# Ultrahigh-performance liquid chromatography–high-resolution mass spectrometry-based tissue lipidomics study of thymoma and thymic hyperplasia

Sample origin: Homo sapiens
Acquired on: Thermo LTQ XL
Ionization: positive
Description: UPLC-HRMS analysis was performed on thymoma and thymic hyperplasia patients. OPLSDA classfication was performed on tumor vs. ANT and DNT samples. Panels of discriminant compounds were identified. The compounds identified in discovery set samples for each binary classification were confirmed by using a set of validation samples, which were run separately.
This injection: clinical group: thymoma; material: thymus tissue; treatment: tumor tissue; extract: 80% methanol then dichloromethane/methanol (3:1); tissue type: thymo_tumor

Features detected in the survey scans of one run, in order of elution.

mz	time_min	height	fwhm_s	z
810.595	11.93	3.9e4	32	-
788.530	11.93	3.2e4	23	1
788.713	11.93	2.9e4	17	1
790.598	11.93	2.9e4	11	-
788.515	11.93	2.9e4	22	1
904.581	11.93	1.9e4	28	1
788.468	11.93	1.7e4	13	1
789.707	11.93	1.5e4	16	-
811.578	11.93	1.0e4	16	-
788.667	11.95	6.4e4	18	1
811.718	11.95	1.8e4	17	-
788.314	11.95	1.1e4	9	1
788.578	11.96	1.0e5	6	-
812.629	11.96	2.4e4	13	1
790.585	11.96	1.8e4	21	-
592.564	11.96	1.6e4	25	1
881.628	11.96	1.3e4	28	1
655.546	11.96	1.1e4	7	-
770.569	11.98	2.2e4	16	-
798.633	11.99	4.1e4	26	1
734.604	11.99	3.3e4	19	1
811.593	11.99	1.7e4	17	-
789.749	11.99	1.1e4	20	-
789.516	11.99	1.0e4	9	-
970.714	12.04	1.7e4	19	1
788.586	12.09	6.1e4	7	1
890.658	12.09	2.2e4	18	1
788.519	12.09	1.4e4	9	-
663.573	12.09	1.0e4	21	-
817.637	12.10	2.0e4	26	-
837.680	12.10	1.7e4	31	-
730.572	12.10	1.7e4	16	1
664.585	12.15	2.0e4	21	1
779.577	12.17	1.5e4	14	-
662.570	12.19	2.8e4	19	-
690.601	12.19	2.5e4	19	1
689.653	12.19	1.8e4	15	1
778.574	12.22	3.3e4	16	-
644.596	12.22	3.1e4	16	1
824.649	12.24	5.3e4	24	1
850.664	12.24	1.2e4	27	1
842.650	12.25	1.0e4	27	1
593.595	12.31	9.8e3	27	-
840.645	12.34	9.8e4	28	1
754.573	12.36	3.3e4	21	1
611.618	12.45	3.5e4	16	-
566.560	12.45	2.0e4	17	1
118.086	12.48	7.6e4	70	-
720.551	12.48	1.1e4	19	-
121.122	12.52	1.1e5	11	-
612.621	12.52	1.2e4	17	1
822.598	12.59	5.6e4	18	-
610.622	12.61	1.3e4	18	1
716.556	12.66	1.0e4	19	1
113.107	12.68	1.1e5	6	-
823.601	12.68	2.3e4	20	-
776.614	12.69	4.0e4	25	1
792.627	12.69	1.2e4	20	-
746.503	12.69	9.9e3	13	1
768.549	12.71	2.3e4	21	-
643.632	12.71	1.0e4	26	-
862.535	12.73	1.1e4	20	1
714.601	12.73	1.0e4	18	1
618.591	12.74	2.9e4	20	1
663.649	12.76	4.8e4	21	1
791.624	12.76	2.8e4	23	-
598.575	12.76	2.0e4	22	1
614.557	12.78	1.5e4	23	1
787.666	12.88	1.6e4	27	1
690.602	12.90	6.3e4	18	1
240.268	12.90	5.2e4	20	-
662.570	12.90	3.8e4	18	1
605.520	12.90	1.1e4	19	-
521.539	12.92	2.5e4	17	1
808.663	12.93	1.7e4	21	1
812.615	13.00	7.6e4	18	1
716.617	13.00	3.8e4	19	1
688.585	13.02	2.2e4	18	1
900.680	13.02	1.1e4	19	1
184.180	13.04	2.0e4	117	-
125.107	13.06	2.0e4	58	-
177.033	13.08	1.0e5	76	-
761.650	13.08	1.7e4	22	1
174.160	13.11	7.6e4	123	-
111.091	13.11	6.6e4	124	-
607.612	13.15	9.7e4	46	-
266.284	13.16	1.7e4	28	-
115.122	13.18	7.9e4	126	-
844.604	13.18	5.8e4	32	1
530.528	13.18	3.3e4	30	-
104.070	13.18	1.6e4	124	-
798.598	13.18	1.4e4	25	-
113.107	13.20	1.1e5	8	1
608.615	13.20	2.9e4	48	-
801.673	13.26	2.8e4	23	1
104.106	13.26	1.9e4	62	-
130.158	13.26	1.7e4	68	-
143.154	13.26	1.4e4	57	-
121.122	13.27	1.1e5	13	-
502.496	13.29	4.8e4	54	-
